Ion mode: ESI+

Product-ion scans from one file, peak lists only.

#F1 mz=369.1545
	279.1049 87
	280.1074 14
	281.1047 3
	338.1001 5
	353.1239 100
	354.1262 23
	355.1239 6
	369.1545 64

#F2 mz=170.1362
	90.0735 10
	128.0892 12
	156.1206 100
	157.1227 12
	170.1362 27

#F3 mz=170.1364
	90.0736 18
	115.0814 4
	118.1049 6
	128.0893 36
	129.0926 3
	144.1206 4
	156.1229 100
	157.1228 28
	158.1185 6
	170.1364 72

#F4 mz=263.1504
	101.0602 3
	145.1045 100
	146.1066 10
	147.0659 22
	147.1017 4
	157.0677 4
	219.1235 26
	220.1246 5
	247.1178 17

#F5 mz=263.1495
	145.1053 100
	146.1068 15
	147.0659 23
	147.1010 5
	157.0681 4
	219.1234 38
	220.1250 9
	247.1183 32
	248.1201 6
	263.1495 3

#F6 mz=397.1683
	147.0659 4
	191.0525 4
	219.0473 18
	307.1188 43
	308.1202 8
	309.1171 3
	381.1377 100
	382.1399 29
	383.1370 11
	397.1683 74

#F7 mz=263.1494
	128.0319 9
	146.1067 36
	147.0659 66
	147.1010 12
	157.0681 9
	219.1234 100
	220.1250 18
	247.1184 90
	248.1201 17
	263.1494 9

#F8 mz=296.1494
	116.0527 4
	206.0996 100
	207.1024 13
	208.0968 6
	224.1098 14
	234.1308 12
	280.1186 79
	281.1203 16
	282.1161 5
	296.1494 39

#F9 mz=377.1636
	103.0575 58
	147.0657 80
	189.0761 41
	191.0918 96
	219.0867 88
	243.0868 48
	259.1178 50
	333.1372 64
	361.1322 100
	377.1636 84

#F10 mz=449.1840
	97.0286 32
	103.0574 33
	117.0365 36
	147.0658 94
	189.0930 34
	191.0721 32
	191.0918 56
	197.0627 100
	205.1073 76
	219.0866 38

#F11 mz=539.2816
	87.0554 76
	103.0575 34
	117.0368 36
	129.0661 71
	147.0656 50
	201.1055 100
	202.1124 44
	205.1075 37
	246.1337 42
	269.1314 93

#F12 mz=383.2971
	101.0416 6
	103.0576 100
	104.0587 7
	105.0541 3
	115.0570 3
	117.0728 4
	129.0731 23
	131.0525 31
	147.0834 6
	219.1221 5

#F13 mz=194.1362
	94.0654 11
	150.0736 69
	151.0757 7
	165.0971 38
	166.1047 100
	167.1068 11
	168.1021 4
	194.1362 16

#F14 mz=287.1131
	103.0574 10
	109.0647 14
	123.0443 15
	147.0657 82
	148.0666 11
	197.0628 100
	198.0654 14
	271.0818 58
	272.0836 10
	287.1131 26

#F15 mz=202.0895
	100.0579 3
	116.0529 14
	120.0804 4
	129.0365 14
	130.0401 3
	155.0426 3
	174.0944 4
	186.0582 38
	187.0606 4
	202.0896 100

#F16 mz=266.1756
	222.1132 100
	223.1148 17
	224.1109 6
	237.1365 10
	238.1439 14
	250.1441 4

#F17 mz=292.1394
	102.0552 16
	117.0369 24
	144.0478 19
	160.0790 100
	174.0947 43
	202.0897 45
	216.0871 25
	232.1185 42
	276.1086 20
	292.1394 19

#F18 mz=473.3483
	101.0421 11
	103.0577 100
	117.0368 9
	129.0732 83
	131.0526 37
	147.0659 15
	203.0920 14
	219.1233 29
	383.2980 17
	385.3139 29

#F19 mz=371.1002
	125.0957 4
	159.1376 25
	177.0756 5
	355.0692 100
	356.0700 30
	357.0672 17
	358.0674 4
	371.1002 9

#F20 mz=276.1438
	144.0471 9
	158.0991 72
	159.1011 8
	170.0627 23
	186.0939 4
	232.1176 10
	260.1126 44
	261.1143 7
	274.1282 7
	276.1438 100

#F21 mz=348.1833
	230.1386 100
	231.1403 16
	232.1362 6
	304.1572 28
	305.1584 6
	332.1521 99
	333.1536 22
	334.1509 8
	346.1677 9
	348.1833 46

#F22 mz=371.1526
	281.1026 30
	282.1044 5
	327.1628 5
	355.1217 100
	356.1232 24
	357.1210 8
	371.1526 16

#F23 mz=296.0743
	116.0649 9
	129.0727 100
	130.0747 8
	147.0652 12
	180.0088 10
	203.0913 35
	207.0324 66
	208.0340 7
	209.0287 7
	281.0508 7

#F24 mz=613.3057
	147.0652 8
	191.0914 100
	192.0927 14
	217.1071 12
	265.1100 67
	266.1111 14
	318.1490 8
	367.1599 17
	433.2069 12
	507.2259 15

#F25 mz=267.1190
	165.0692 1
	251.0879 25
	252.0906 4
	267.1190 100

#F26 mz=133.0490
	86.0421 27
	91.0573 19
	100.0578 43
	100.0756 27
	100.1116 12
	102.0371 32
	102.0732 100
	103.0204 15
	118.0692 13
	133.0490 14

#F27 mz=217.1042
	201.0730 39
	202.0756 5
	217.1042 100

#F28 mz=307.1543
	117.0699 5
	147.0656 48
	191.0918 34
	217.1043 100
	218.1069 13
	245.1357 11
	275.0918 34
	276.0941 5
	291.1233 48
	307.1543 7

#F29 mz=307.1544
	147.0656 53
	191.0919 24
	217.1044 100
	218.1069 13
	245.1357 11
	275.0919 28
	276.0940 6
	291.1231 42
	292.1253 9
	307.1544 5

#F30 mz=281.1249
	265.0937 50
	266.0952 9
	267.0917 2
	281.1249 100

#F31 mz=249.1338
	115.0937 5
	117.0731 100
	118.0748 7
	143.0526 4
	147.0657 38
	159.0837 13
	191.0919 39
	192.0932 5
	233.1025 24
	249.1338 5

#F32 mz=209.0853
	94.0399 1
	122.0713 1
	137.0459 4
	193.0541 45
	194.0552 5
	209.0853 100

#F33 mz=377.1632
	129.0729 26
	153.0729 24
	191.0919 100
	193.0710 19
	197.0630 28
	243.0867 26
	259.1182 20
	333.1367 20
	361.1320 48
	377.1632 54

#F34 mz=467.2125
	147.0656 38
	191.0919 81
	217.1075 27
	219.0868 21
	259.1183 28
	287.1131 20
	333.1369 41
	361.1318 100
	377.1631 84
	451.1823 25

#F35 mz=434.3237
	142.1047 47
	160.0973 37
	174.1129 28
	200.1286 18
	201.1363 45
	272.2099 10
	273.2168 9
	418.2923 100
	419.2938 29
	420.2914 14

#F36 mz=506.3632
	116.0890 10
	142.1046 6
	144.1203 70
	145.1219 6
	157.1278 8
	160.0973 100
	161.0979 11
	174.1129 34
	303.2101 8
	490.3309 9

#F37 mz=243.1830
	154.1046 3
	200.1284 6
	228.1600 100
	229.1617 17
	230.1576 6
	243.1830 21

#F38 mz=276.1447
	103.0210 3
	142.0681 3
	158.0997 52
	159.1017 4
	170.0630 2
	186.0947 4
	260.1135 64
	261.1150 6
	274.1291 4
	276.1447 100

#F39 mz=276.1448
	103.0210 2
	147.0837 2
	158.0997 38
	159.1017 3
	186.0947 2
	260.1135 54
	261.1151 9
	262.1120 2
	274.1289 4
	276.1448 100

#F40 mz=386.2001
	103.0573 11
	147.0658 100
	148.0665 13
	222.1305 11
	280.1181 10
	295.1417 17
	296.1493 46
	370.1688 50
	371.1704 15
	386.2001 32

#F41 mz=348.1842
	140.0891 7
	230.1393 100
	231.1409 17
	258.1343 11
	304.1583 22
	332.1530 66
	333.1546 18
	334.1517 8
	346.1687 7
	348.1842 39

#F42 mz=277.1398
	162.0945 100
	163.0964 9
	261.1086 19

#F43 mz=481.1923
	147.0656 7
	273.0974 42
	274.0991 10
	347.1160 9
	363.1474 18
	375.1112 29
	391.1427 16
	465.1618 100
	466.1634 31
	467.1609 10

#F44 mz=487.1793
	471.1480 100
	472.1501 30
	473.1484 9
	487.1793 63

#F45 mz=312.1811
	146.0996 16
	206.0997 7
	220.1154 14
	222.1310 100
	296.1499 12

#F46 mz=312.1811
	146.0996 7
	220.1153 12
	222.1311 100
	223.1334 15
	250.1623 16
	267.1233 32
	268.1252 6
	296.1499 29
	297.1518 5
	312.1812 15

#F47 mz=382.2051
	116.0892 100
	117.0909 16
	118.0862 6
	218.1392 4
	294.1706 10
	368.1895 23
	369.1913 9
	370.1886 5

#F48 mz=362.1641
	91.0576 8
	108.0448 6
	131.0764 100
	132.0784 7
	170.1000 25
	198.0947 16
	272.1136 7
	288.1451 28
	289.1464 5
	362.1641 28

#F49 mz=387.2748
	97.1012 20
	147.0656 82
	233.1023 39
	257.2294 56
	297.2245 39
	299.2400 100
	300.2429 17
	373.2591 70
	374.2609 19
	387.2748 23

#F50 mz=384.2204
	116.0893 100
	117.0908 9
	294.1706 7
	368.1896 21
	369.1913 6

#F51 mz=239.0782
	223.0469 4
	237.0626 1
	239.0782 100

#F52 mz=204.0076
	102.0915 100
	103.0948 5
	126.0164 5
	128.0320 48
	130.1047 26
	140.0319 28
	142.1228 5
	158.1362 15
	172.1519 6
	189.0936 14

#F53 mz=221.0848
	133.0137 2
	147.0655 2
	175.0415 6
	188.0971 11
	189.0938 52
	190.0947 7
	191.0909 3
	207.0328 3
	221.0848 100

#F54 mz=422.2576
	103.0574 4
	117.0731 7
	157.1043 8
	277.1525 6
	332.2072 23
	333.2092 4
	406.2265 100
	407.2281 27
	408.2257 9
	422.2576 52

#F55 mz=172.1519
	100.1121 3
	102.0915 3
	130.1049 89
	131.1066 7
	147.0659 7
	158.1362 100
	159.1383 11
	172.1519 23

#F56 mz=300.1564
	114.0736 6
	141.0845 6
	182.1113 25
	188.0925 9
	216.0875 58
	218.1025 16
	232.1188 100
	233.1204 7
	284.1250 17
	300.1564 37

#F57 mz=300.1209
	110.0713 18
	114.0736 100
	141.0845 60
	144.0477 14
	172.0615 13
	189.0935 16
	217.0891 32
	233.1204 69
	234.1170 90
	285.1265 65

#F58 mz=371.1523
	193.0318 29
	194.0337 4
	239.0916 9
	267.1225 7
	281.1023 16
	327.1624 12
	355.1214 100
	356.1232 26
	357.1199 10
	371.1523 47

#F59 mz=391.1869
	172.0791 5
	186.0583 6
	202.1048 100
	203.1072 13
	273.1419 20
	301.1368 43
	302.1393 8
	375.1558 24
	376.1576 5
	391.1870 90

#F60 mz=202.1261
	117.0367 100
	118.0379 6
	119.0342 3
	119.0887 8
	133.0681 8
	146.0634 14
	161.0994 15
	162.0949 52
	163.0964 5
	202.1261 5

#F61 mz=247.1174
	85.0285 10
	129.0732 12
	147.0657 20
	157.0681 100
	158.0701 9
	159.0649 4
	231.0869 25
	232.0880 4
	247.1174 6

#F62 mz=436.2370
	103.0573 7
	117.0731 16
	157.1044 12
	291.1317 8
	346.1865 28
	347.1885 6
	420.2056 100
	421.2070 29
	422.2046 10
	436.2370 70

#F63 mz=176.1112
	160.0794 68
	161.0812 7
	174.0950 45
	176.1112 100

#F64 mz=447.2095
	100.0214 60
	116.0526 79
	147.0658 36
	188.0917 31
	189.0877 33
	201.0876 49
	243.0979 100
	261.1270 51
	431.1779 65
	447.2095 33

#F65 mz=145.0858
	85.0524 8
	100.0395 100
	100.0757 9
	101.0426 7
	102.0550 17
	112.0391 8
	114.0558 7
	126.0550 12
	128.0708 35
	130.0865 71

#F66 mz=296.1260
	147.0659 6
	179.0889 32
	207.0839 100
	207.1184 10
	208.0863 11
	235.1153 4
	253.1078 10
	281.1028 32
	282.1047 6
	296.1260 4

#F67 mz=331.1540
	315.1237 100
	316.1258 25
	317.1233 7
	331.1540 31

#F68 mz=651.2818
	267.1233 51
	268.1251 9
	283.1183 100
	284.1202 17
	355.1578 30
	368.1655 14
	635.2531 37
	636.2548 20
	637.2531 9
	651.2818 20

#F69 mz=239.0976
	150.0553 100
	151.0586 7
	178.0866 4
	196.1156 8
	224.0742 18
	239.0976 8

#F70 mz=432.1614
	147.0837 7
	218.1031 100
	219.1045 15
	314.1157 6
	342.1113 7
	388.1350 10
	416.1302 60
	417.1320 17
	418.1279 23
	432.1614 58

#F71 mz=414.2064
	260.1136 5
	296.1610 5
	324.1562 33
	325.1578 7
	398.1752 100
	399.1769 25
	400.1742 10
	414.2064 83

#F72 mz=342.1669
	152.0822 1
	153.0845 2
	154.0919 2
	224.1217 4
	252.1168 2
	270.1270 3
	324.1561 5
	326.1357 22
	327.1370 4
	342.1669 100

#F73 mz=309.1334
	147.0657 42
	149.0438 6
	179.0887 100
	180.0910 13
	191.0887 6
	193.1041 4
	265.1253 8
	281.1389 62
	282.1406 13
	309.1334 69

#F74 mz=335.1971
	102.0737 42
	233.1235 58
	234.1264 9
	246.1313 36
	247.1332 6
	274.1624 9
	319.1662 100
	320.1681 23
	321.1655 6
	335.1971 17

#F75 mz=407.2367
	174.1132 100
	175.1145 14
	176.1106 6
	246.1313 14
	274.1624 5
	391.2058 45
	392.2075 14
	393.2049 5
	407.2367 5

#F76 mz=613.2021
	169.0683 100
	170.0705 10
	171.0661 3
	299.0714 5
	315.1032 6
	613.2021 9

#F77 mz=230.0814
	103.0577 48
	117.0731 10
	128.0322 4
	131.0891 3
	140.0322 100
	141.0355 4
	147.0659 4
	154.0479 5
	184.0403 7
	214.0509 7

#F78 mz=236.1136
	89.0420 15
	116.0527 10
	133.0502 14
	146.0636 53
	147.0658 52
	148.0663 12
	163.0606 20
	220.0825 100
	221.0831 14
	236.1136 72

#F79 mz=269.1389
	253.1079 77
	254.1098 11
	255.1066 3
	267.1235 2
	269.1389 100

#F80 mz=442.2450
	174.1132 100
	175.1146 14
	176.1106 6
	426.2139 42
	427.2155 15
	428.2132 7
	442.2450 4

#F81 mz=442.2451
	174.1133 100
	175.1147 17
	176.1106 6
	426.2140 34
	427.2157 15
	428.2134 7
	442.2451 4

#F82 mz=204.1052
	86.0601 9
	89.0419 17
	91.0576 11
	100.0394 5
	113.0472 8
	114.0551 100
	154.0682 7
	156.0477 57
	157.0497 5
	172.0791 23

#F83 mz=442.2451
	174.1133 100
	175.1146 15
	176.1107 6
	426.2140 43
	427.2155 15
	428.2133 6
	442.2451 5

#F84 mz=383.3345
	85.1011 5
	97.1012 5
	111.1168 3
	117.0367 58
	129.0368 16
	145.0680 8
	293.2841 5
	295.2997 6
	369.3189 22
	383.3345 100

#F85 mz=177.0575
	89.0416 19
	89.0599 11
	97.0646 31
	105.0730 60
	115.0751 100
	116.0786 6
	126.0545 6
	155.1066 5
	161.0262 34
	177.0575 38

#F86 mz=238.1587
	120.1138 100
	121.1154 7
	147.0832 31
	148.1087 52
	176.1397 9
	194.1326 83
	195.1336 8
	222.1274 60
	223.1282 10
	238.1587 60

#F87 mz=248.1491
	86.0419 3
	86.0598 6
	102.0731 100
	103.0744 6
	131.0518 9
	176.0917 35
	177.0926 4
	219.1222 16
	232.1178 20
	248.1491 17

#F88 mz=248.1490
	86.0417 6
	102.0730 100
	103.0745 6
	104.0700 3
	131.0518 9
	176.0917 35
	177.0927 4
	219.1225 17
	232.1178 20
	248.1490 16

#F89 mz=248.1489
	86.0418 18
	102.0731 100
	103.0744 4
	131.0519 3
	176.0917 35
	177.0929 4
	218.1149 9
	219.1224 16
	232.1178 20
	248.1489 20

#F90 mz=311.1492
	91.0549 4
	143.0858 5
	147.0657 21
	193.1045 100
	194.1070 14
	221.1357 7
	267.1233 20
	268.1255 4
	295.1184 19
	296.1204 4

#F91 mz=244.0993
	126.0546 18
	154.0244 7
	154.0494 12
	202.0888 100
	203.0909 10
	228.0680 18
	230.1199 11
	242.1197 4
	244.0993 20

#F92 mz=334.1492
	126.0546 18
	154.0494 11
	156.0835 10
	202.0889 100
	203.0910 9
	216.1044 20
	228.0679 4
	244.0994 53
	318.1179 30
	334.1492 21

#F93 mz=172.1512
	100.1119 4
	102.0912 33
	128.0315 4
	130.1044 91
	131.1065 7
	158.1357 100
	159.1375 10
	172.1512 23

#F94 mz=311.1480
	179.0882 100
	180.0906 9
	192.0959 5
	207.1193 12
	219.1193 4
	221.0986 16
	295.1173 25
	311.1480 15

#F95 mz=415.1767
	281.1193 11
	297.1328 41
	298.1346 8
	325.1277 95
	326.1298 20
	353.1589 7
	371.1514 8
	399.1464 100
	400.1483 26
	401.1458 10

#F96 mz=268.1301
	103.0571 33
	107.0489 39
	135.0801 5
	179.0883 100
	180.0907 13
	181.0860 3
	207.1197 8
	253.1069 59
	254.1088 11
	268.1301 7

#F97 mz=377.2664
	100.0578 12
	128.0891 27
	142.1045 32
	144.1204 35
	146.0818 9
	169.1156 65
	174.1132 100
	213.1364 10
	216.1599 25
	315.1911 23

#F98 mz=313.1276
	181.0676 10
	209.0988 7
	223.0780 28
	269.1382 13
	297.0966 100
	297.1688 5
	298.0985 20
	299.0957 6
	309.1693 4
	313.1276 59

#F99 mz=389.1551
	257.0947 96
	258.0970 12
	271.1102 100
	272.1122 13
	299.1046 16
	345.1282 5
	373.1238 47
	374.1253 10
	375.1226 4
	389.1551 9

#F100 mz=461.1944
	100.0573 3
	115.0809 3
	129.0363 3
	142.0679 5
	343.1485 4
	417.1678 9
	445.1631 56
	446.1644 14
	447.1616 6
	461.1944 100
